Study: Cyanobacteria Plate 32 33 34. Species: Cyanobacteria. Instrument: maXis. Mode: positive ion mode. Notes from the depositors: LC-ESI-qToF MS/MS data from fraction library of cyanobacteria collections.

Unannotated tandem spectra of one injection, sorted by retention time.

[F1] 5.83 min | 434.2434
# ABUNDANT (over 50%)
434.2433
# LESS ABUNDANT (10 to 50%)
336.1673
# LOW ABUNDANCE (up to 10%)
164.1085	337.1746	338.1634

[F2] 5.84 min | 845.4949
# ABUNDANT (over 50%)
434.2408
# LESS ABUNDANT (10 to 50%)
336.1680	435.2464	436.2414
# LOW ABUNDANCE (up to 10%)
337.1706	338.1649	433.2338	437.2418	515.3176	516.3214	708.3702

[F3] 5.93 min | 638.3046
# ABUNDANT (over 50%)
638.3035
# LESS ABUNDANT (10 to 50%)
286.1162	513.2564
# LOW ABUNDANCE (up to 10%)
165.0913	177.0944	201.0922	207.1061	287.1149	302.1445	319.1603	330.1436	331.1503	332.1542	402.1890	414.1884	442.1855	444.2133	514.2575

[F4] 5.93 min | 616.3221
# ABUNDANT (over 50%)
177.0910
# LESS ABUNDANT (10 to 50%)
178.0942	420.2007	519.2725
# LOW ABUNDANCE (up to 10%)
142.0862	144.0580	159.0839	197.1285	255.1695	421.2015	491.2749	520.2684	616.3262

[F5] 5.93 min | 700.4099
# ABUNDANT (over 50%)
256.1544	496.3357
# LESS ABUNDANT (10 to 50%)
156.1008	210.1487	214.1434	257.1573	369.2389	497.3391
# LOW ABUNDANCE (up to 10%)
128.1080	129.1111	157.1033	196.1327	211.1557	368.2592	370.2384	498.3435	639.3142	700.4161

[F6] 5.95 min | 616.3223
# ABUNDANT (over 50%)
177.0909
# LESS ABUNDANT (10 to 50%)
178.0947	519.2692
# LOW ABUNDANCE (up to 10%)
144.0586	159.0807	197.1289	255.1691	291.1556	420.2001	421.2043	491.2722	492.2753	520.2744	616.3221

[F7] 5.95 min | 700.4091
# ABUNDANT (over 50%)
496.3369
# LESS ABUNDANT (10 to 50%)
128.1082	156.1023	210.1488	256.1538	369.2381	497.3402
# LOW ABUNDANCE (up to 10%)
100.1115	157.1050	196.1358	211.1537	214.1451	257.1586	341.2433	370.2391	498.3377

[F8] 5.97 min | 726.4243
# ABUNDANT (over 50%)
196.1328	522.3550
# LESS ABUNDANT (10 to 50%)
197.1351	200.1291	523.3569	722.3911	723.3936
# LOW ABUNDANCE (up to 10%)
154.1214	201.1300	201.1588	210.1478	325.2468	367.2643	395.2505	524.3530	724.4061	726.4171

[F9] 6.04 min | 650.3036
# ABUNDANT (over 50%)
650.3040
# LESS ABUNDANT (10 to 50%)
286.1170	525.2553
# LOW ABUNDANCE (up to 10%)
203.1045	207.1078	287.1190	302.1428	305.1508	330.1434	337.1047	343.1492	426.1902	427.1947	430.1955	454.1832	526.2644	527.2571	595.2901

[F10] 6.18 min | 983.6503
# ABUNDANT (over 50%)
983.6510
# LOW ABUNDANCE (up to 10%)
983.7606

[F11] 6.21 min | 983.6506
# ABUNDANT (over 50%)
983.6515
# LOW ABUNDANCE (up to 10%)
983.8936

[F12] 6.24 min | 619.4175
# ABUNDANT (over 50%)
255.1674	393.9715	455.9881	540.0048	619.4150
# LESS ABUNDANT (10 to 50%)
164.9608	186.9629	269.9368	290.9317	331.9535	351.9621	413.9797	414.9829	415.9793	475.9951	477.9893	558.0173	617.4255

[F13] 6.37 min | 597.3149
# ABUNDANT (over 50%)
597.3160
# LOW ABUNDANCE (up to 10%)
123.0817	215.1239	293.1715	561.3348	562.3436	565.2852	595.2973

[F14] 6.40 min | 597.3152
# ABUNDANT (over 50%)
597.3159
# LOW ABUNDANCE (up to 10%)
149.0934	225.1124	321.1656	462.4885	561.3354	562.3438	595.3027

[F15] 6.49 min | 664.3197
# ABUNDANT (over 50%)
664.3195
# LESS ABUNDANT (10 to 50%)
286.1156	440.2014	539.2737
# LOW ABUNDANCE (up to 10%)
203.1033	243.0981	298.1658	302.1478	319.1681	330.1443	357.1655	444.2080	459.2523	468.2000	539.0781	540.2741	541.2767	567.2640

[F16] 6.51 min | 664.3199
# ABUNDANT (over 50%)
664.3190
# LESS ABUNDANT (10 to 50%)
286.1159	287.1152	330.1422	539.2735
# LOW ABUNDANCE (up to 10%)
161.0926	203.1059	302.1472	303.1438	319.1640	331.1516	357.1612	416.1881	440.2050	444.2155	445.2197	461.2531	540.2689

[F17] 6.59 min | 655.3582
# ABUNDANT (over 50%)
655.3564
# LOW ABUNDANCE (up to 10%)
214.1480	619.3771	652.3044

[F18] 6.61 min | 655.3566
# ABUNDANT (over 50%)
655.3568
# LOW ABUNDANCE (up to 10%)
196.1318	377.1930	597.2934	619.3834	620.3922	652.3411	653.3465

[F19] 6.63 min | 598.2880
# ABUNDANT (over 50%)
598.2880
# LESS ABUNDANT (10 to 50%)
266.1167	395.1911
# LOW ABUNDANCE (up to 10%)
134.1007	152.0697	226.0816	240.0861	244.1337	252.0564	266.0782	267.0818	267.1193	295.1000	367.1948	379.1669	500.2490	595.3046	596.3026

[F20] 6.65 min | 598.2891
# ABUNDANT (over 50%)
598.2889
# LESS ABUNDANT (10 to 50%)
244.1365
# LOW ABUNDANCE (up to 10%)
152.0686	184.1339	226.0805	240.0857	245.1365	266.0800	266.1140	267.1194	269.1547	295.1095	351.1985	367.2003	379.1589	395.1918	408.1858	500.2542

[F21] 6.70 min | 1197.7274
# ABUNDANT (over 50%)
1197.7288
# LESS ABUNDANT (10 to 50%)
1153.6986	1154.7013
# LOW ABUNDANCE (up to 10%)
410.2228	598.2911	767.5008	1155.7059	1158.7195	1178.7609

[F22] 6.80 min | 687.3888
# ABUNDANT (over 50%)
483.3177
# LESS ABUNDANT (10 to 50%)
115.0862	143.0819	186.1500	243.1338	283.1658	356.2181	484.3201
# LOW ABUNDANCE (up to 10%)
144.0864	182.1151	187.1516	244.1392	255.1738	284.1654	328.2263	357.2201	410.2601	485.3230

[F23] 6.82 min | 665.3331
# ABUNDANT (over 50%)
665.3326
# LESS ABUNDANT (10 to 50%)
549.2846	550.2897
# LOW ABUNDANCE (up to 10%)
168.1390	187.1012	196.1348	218.1152	286.1248	551.2784

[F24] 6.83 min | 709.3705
# ABUNDANT (over 50%)
636.3196	709.3725
# LESS ABUNDANT (10 to 50%)
549.2870	637.3238	638.3210
# LOW ABUNDANCE (up to 10%)
436.1974

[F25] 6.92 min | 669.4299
# ABUNDANT (over 50%)
357.2003
# LESS ABUNDANT (10 to 50%)
104.9943	297.1804	298.1826	358.2018
# LOW ABUNDANCE (up to 10%)
335.2200	355.1909	359.2088	666.3328	667.4105

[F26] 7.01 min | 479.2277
# ABUNDANT (over 50%)
479.2281
# LOW ABUNDANCE (up to 10%)
278.1486	335.2204

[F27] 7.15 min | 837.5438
# ABUNDANT (over 50%)
837.5424
# LESS ABUNDANT (10 to 50%)
196.1318	632.4270
# LOW ABUNDANCE (up to 10%)
197.1392	210.1514	310.1978	588.3776	633.4291	835.4836

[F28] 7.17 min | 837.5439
# ABUNDANT (over 50%)
837.5442
# LOW ABUNDANCE (up to 10%)
196.1340	210.1541	367.2050	419.2885	588.3717	632.4266	633.4258

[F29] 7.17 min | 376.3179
# ABUNDANT (over 50%)
376.3166
# LESS ABUNDANT (10 to 50%)
195.1214
# LOW ABUNDANCE (up to 10%)
133.0862	374.2150

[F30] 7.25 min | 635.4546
# ABUNDANT (over 50%)
321.2384	335.2185	355.2157	635.4538
# LESS ABUNDANT (10 to 50%)
305.1767	323.1883	336.2222	337.2036	338.2072	341.2004	343.2253	356.2190	373.2234
# LOW ABUNDANCE (up to 10%)
306.1811	313.2712	324.1891	337.1027	342.2070
